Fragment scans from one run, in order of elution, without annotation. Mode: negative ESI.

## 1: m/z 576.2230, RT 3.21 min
540.2255 100
538.2254 50
502.2868 50
502.0412 50
303.2467 50
270.7940 50
268.8022 100
266.7948 50
255.9863 50
255.9773 50
254.9891 50
253.9894 50
150.8840 50
92.9271 50

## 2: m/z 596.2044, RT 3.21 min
538.2515 100
480.3060 50
409.9727 50
319.2270 50
302.9238 50
301.9732 100
270.7940 50
268.7953 50
255.9796 50
248.9780 50
210.8396 50
128.8860 50
94.9180 50
92.9284 50

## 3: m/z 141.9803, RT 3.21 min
97.9285 100
95.9323 25

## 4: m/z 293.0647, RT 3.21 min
221.1478 50
220.1460 50
144.8663 50
125.0451 100
97.9285 100
96.9548 50

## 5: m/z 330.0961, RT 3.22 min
294.1354 100
257.9143 100
163.0410 100
142.0859 50
125.9423 50
123.9460 50
96.9202 50
94.9180 50
89.9723 50
89.9657 50
72.9472 50
70.9414 50
43.0008 50
41.9978 50

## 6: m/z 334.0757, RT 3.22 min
298.0887 6
296.0906 32
259.9153 6
206.0601 6
191.0390 6
164.0581 100
150.0395 28
144.8680 11
133.0151 6
83.0483 6

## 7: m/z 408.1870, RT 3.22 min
395.3340 100
390.1602 50
248.9691 50
243.1131 50
230.0580 50
193.9711 50
145.0998 100
142.9767 50
142.9632 100
140.9726 100
72.9424 50

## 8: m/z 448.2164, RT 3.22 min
410.3284 50
410.2060 50
409.3384 100
408.3156 50
406.0927 50
350.2614 100
312.0773 50
306.2687 50
204.0580 50
96.9369 50

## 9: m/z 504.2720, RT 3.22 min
486.0509 67
486.0323 33
452.2671 100
307.2531 33
305.2393 33
270.7940 67
268.7999 33
227.1983 100
224.0640 33
134.0461 33
94.9234 33

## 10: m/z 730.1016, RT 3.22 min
730.1086 50
694.0186 50
538.2417 50
452.2731 100
270.7917 50
227.2004 50
152.8807 50
94.9234 100

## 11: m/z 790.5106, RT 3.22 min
730.2606 25
704.4706 50
703.4901 25
703.4677 100
538.2678 25
375.2321 50
260.7814 25

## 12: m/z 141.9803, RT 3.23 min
97.9342 100
42.0042 12

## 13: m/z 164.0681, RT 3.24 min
119.0398 100

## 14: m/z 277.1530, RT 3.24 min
258.9311 67
258.9107 100
220.0961 33
214.9134 67
148.0207 67
130.0869 33
42.9935 33

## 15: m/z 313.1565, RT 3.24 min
277.1529 50
258.9107 50
240.9055 50
144.8648 50
130.0901 100

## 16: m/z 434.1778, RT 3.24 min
192.0602 100
186.0499 100
152.8843 100
140.9694 100
92.9258 100

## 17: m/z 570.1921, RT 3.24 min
476.3054 16
476.2471 16
320.7581 16
303.9766 16
301.9832 16
280.2305 16
279.2293 100
262.7846 16
253.9874 16
195.9785 16
193.9753 16
142.9667 16
140.9794 16
94.9235 33

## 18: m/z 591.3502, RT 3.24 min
591.3433 100
186.0518 33

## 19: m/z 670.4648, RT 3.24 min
591.3433 50
270.7873 50
94.9276 100

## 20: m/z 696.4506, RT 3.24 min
622.4780 100
284.7649 100
197.9643 100
94.9249 100

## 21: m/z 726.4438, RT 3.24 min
726.4539 13
726.4426 38
708.4114 13
697.4402 38
696.4275 100
696.4016 13
672.7044 13
494.6015 13
326.7348 13
268.8070 13
266.8042 26
92.9258 13

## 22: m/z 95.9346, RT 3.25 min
79.9571 100

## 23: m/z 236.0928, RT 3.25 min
164.0798 4
147.0495 11
103.0555 14
91.0539 58
88.0383 100
73.0301 4
72.0094 3
71.0137 3
70.0296 2
44.0138 16
43.0202 14
41.9996 2
41.9960 2
41.0021 2

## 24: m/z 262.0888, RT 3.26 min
202.1019 20
144.8682 40
114.0359 100
42.9981 60

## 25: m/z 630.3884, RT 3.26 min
630.3839 100
571.2745 9
283.2470 5
266.8065 5
262.7800 9
235.9306 9
207.9262 5
204.9544 5
203.9519 18
191.9317 5
181.0584 5
159.9626 18
146.8656 5
92.9258 9

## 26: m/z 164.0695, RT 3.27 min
106.0338 100
92.0219 100

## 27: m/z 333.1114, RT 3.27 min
297.0954 39
258.9154 20
241.0650 30
203.0840 20
165.0605 39
164.0529 20
150.0380 20
142.0627 20
128.0342 100
99.0121 20
82.0298 20
74.0218 10
59.0115 20
46.9993 20

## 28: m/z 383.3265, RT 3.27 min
383.3245 100
296.0960 13
164.0565 26
150.0432 26
145.1018 39
128.0310 13

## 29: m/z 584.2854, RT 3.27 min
548.3069 5
519.2802 2
518.2944 22
516.2842 2
452.2619 7
262.7893 2
260.7841 2
256.2386 2
256.2251 5
255.2319 100
196.0435 7
92.9300 2

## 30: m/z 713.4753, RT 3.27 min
713.4735 100
518.3136 2
518.2849 5
452.2828 2
256.2319 2
255.2364 7
255.2185 2

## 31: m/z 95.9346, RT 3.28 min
79.9609 100

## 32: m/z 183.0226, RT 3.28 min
95.9380 100

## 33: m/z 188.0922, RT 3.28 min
115.0240 100

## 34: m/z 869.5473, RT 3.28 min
866.8157 17
450.2799 9
450.2650 17
254.2250 9
253.8241 9
253.2178 100
241.0104 9
196.0357 17

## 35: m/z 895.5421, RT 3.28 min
895.5536 100
870.5844 12
870.5263 12
869.6104 4
869.5482 65
869.4736 12
253.2178 8
253.2111 4

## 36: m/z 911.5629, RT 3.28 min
911.5656 100
909.5431 32
908.7127 1
908.5391 1
908.4925 1
907.5483 4
907.5229 3
906.6976 1
897.5311 1
419.2490 1
283.2685 1

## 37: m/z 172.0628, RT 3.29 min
172.0635 60
170.0439 20
157.0367 100
151.0223 20
136.8557 20
130.0821 20
116.0479 20
108.0179 60

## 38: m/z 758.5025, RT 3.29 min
758.4949 100
671.4986 16
671.4622 78
418.2394 16
417.2285 16
281.2404 16

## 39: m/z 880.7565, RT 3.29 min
878.7911 20
878.7620 20
878.7328 20
878.6870 20
758.4833 100
671.4913 20
671.4549 60
671.4221 20
491.5313 20
417.2400 20
327.2251 20
281.2499 40
255.2362 20
241.0124 40

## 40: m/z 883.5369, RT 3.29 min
883.5295 100
881.5049 1

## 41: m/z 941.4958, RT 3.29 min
941.4820 4
886.5518 8
885.5479 100
883.5378 1

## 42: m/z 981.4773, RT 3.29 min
945.5607 8
945.4916 39
944.4808 15
943.4879 100
942.5214 6
941.4820 11
886.5518 11
886.5099 6
885.5563 91
883.5504 11
883.5086 11
677.2238 6
659.2298 6
657.2507 6

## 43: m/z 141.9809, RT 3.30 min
97.9314 100

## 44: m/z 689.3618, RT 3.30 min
689.3592 100
653.3659 25
604.2987 25
397.1385 50
240.1101 25
183.0891 25
142.0576 25
134.0462 25
130.0693 25
116.0449 25
111.0517 25
74.0229 25

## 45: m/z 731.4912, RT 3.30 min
731.4806 100
689.3444 31
689.3186 15
673.4590 15
645.4595 31
391.2242 31

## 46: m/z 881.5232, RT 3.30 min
881.5175 100
878.7620 1
878.7328 1
872.5458 6
871.5292 35
868.7853 1
731.4768 1
553.2761 1

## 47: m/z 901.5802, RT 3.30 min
901.5677 54
882.5107 11
882.4856 4
881.5175 100
878.7203 4
872.5666 3
872.5375 3
872.5043 3
871.5251 30
579.2686 1
518.8476 1
327.2328 1
241.0102 1
92.9299 1

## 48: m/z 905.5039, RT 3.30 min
902.6016 10
902.5848 26
901.5635 100
901.4960 10
882.5482 16
881.5175 77
872.5250 5
871.5209 26
871.4670 5
805.3966 5
789.3669 5
765.4067 5
765.3795 10
720.3806 5

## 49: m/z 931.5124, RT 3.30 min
931.5103 100
905.5253 26
905.4915 26
901.5845 51
901.5550 51
881.5383 51
881.5091 86
881.4799 26
871.5582 26
857.5277 26
817.4122 26
801.3900 26
789.4103 26
751.3487 26

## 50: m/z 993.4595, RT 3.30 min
993.4607 100
957.4584 75
954.5433 25
953.5407 50
953.5146 75
953.4669 25
953.4105 25
933.5056 25
933.4883 100
931.4288 25
917.5012 50
917.4416 25
881.4966 25
671.2328 25

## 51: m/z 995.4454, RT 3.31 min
993.5227 100
993.4607 67
960.4913 33
959.4595 67
959.4421 67
957.5411 33
957.4846 33
957.4367 33
957.4150 33
953.5016 33
935.4771 67
933.5098 33
917.4756 33
673.2438 33

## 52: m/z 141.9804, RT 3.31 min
97.9327 100

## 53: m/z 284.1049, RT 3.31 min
183.0870 20
142.0625 40
97.9272 20
94.9276 80
92.9244 100

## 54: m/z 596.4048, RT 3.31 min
552.4101 25
465.3018 75
356.9676 25
355.2520 50
337.2387 50
328.7517 25
303.9763 25
283.2326 100
272.7932 25
270.7963 50
181.0791 25
152.9902 25
127.0501 75
126.0196 50

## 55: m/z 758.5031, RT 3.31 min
698.3601 12
697.3616 18
697.3394 12
672.4560 12
671.4725 100
596.4003 12
418.2305 6
417.2368 12
391.2350 6
389.1949 6
281.2520 12
281.2332 6
253.2152 6
253.2017 6

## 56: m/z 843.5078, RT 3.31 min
843.5001 88
807.4669 8
806.4770 100
806.4131 8
759.5162 8
758.5020 17
758.4672 8
720.4591 8
719.4675 59
671.4507 17
596.4072 8
463.2219 8
391.2350 8
391.2100 8

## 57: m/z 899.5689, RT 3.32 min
899.5555 19
858.5230 12
857.5105 100

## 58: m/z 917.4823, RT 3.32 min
917.4791 56
900.5378 4
899.5555 41
859.5114 8
858.5065 8
857.8891 2
857.5105 100
679.2395 2
661.2078 2
637.2213 2
581.2990 2
553.2856 2
477.2714 2
241.0078 2

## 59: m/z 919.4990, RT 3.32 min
919.5062 100
917.6196 15
917.5941 19
917.5004 30
917.4706 41
901.5627 10
899.5598 32
899.5134 24
862.5626 10
861.5600 24
859.5156 15
858.5148 15
857.5105 80
419.2455 5

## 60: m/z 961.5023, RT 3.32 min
961.5098 100
919.4849 79
919.4380 16
917.4706 25
901.5205 17
899.5387 17
885.5514 17
861.5435 25
859.5279 17
857.5228 17
857.4899 25
857.4734 25
657.2501 8
655.2415 8

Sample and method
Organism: Homo sapiens
MS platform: ABI Sciex 6600 TripleTOF
Preparation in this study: Cells washed with PBS, extracted with cold methanol/acetonitrile (1:1), dried, redissolved in acetonitrile/water; HILIC (BEH Amide) with ammonium acetate/hydroxide and acetonitrile gradient; AB Sciex 6600 TripleTOF, positive and negative modes.
Genotype: circLARP2 knockout
Strain: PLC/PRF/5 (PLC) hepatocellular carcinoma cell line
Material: Cultured cells
Run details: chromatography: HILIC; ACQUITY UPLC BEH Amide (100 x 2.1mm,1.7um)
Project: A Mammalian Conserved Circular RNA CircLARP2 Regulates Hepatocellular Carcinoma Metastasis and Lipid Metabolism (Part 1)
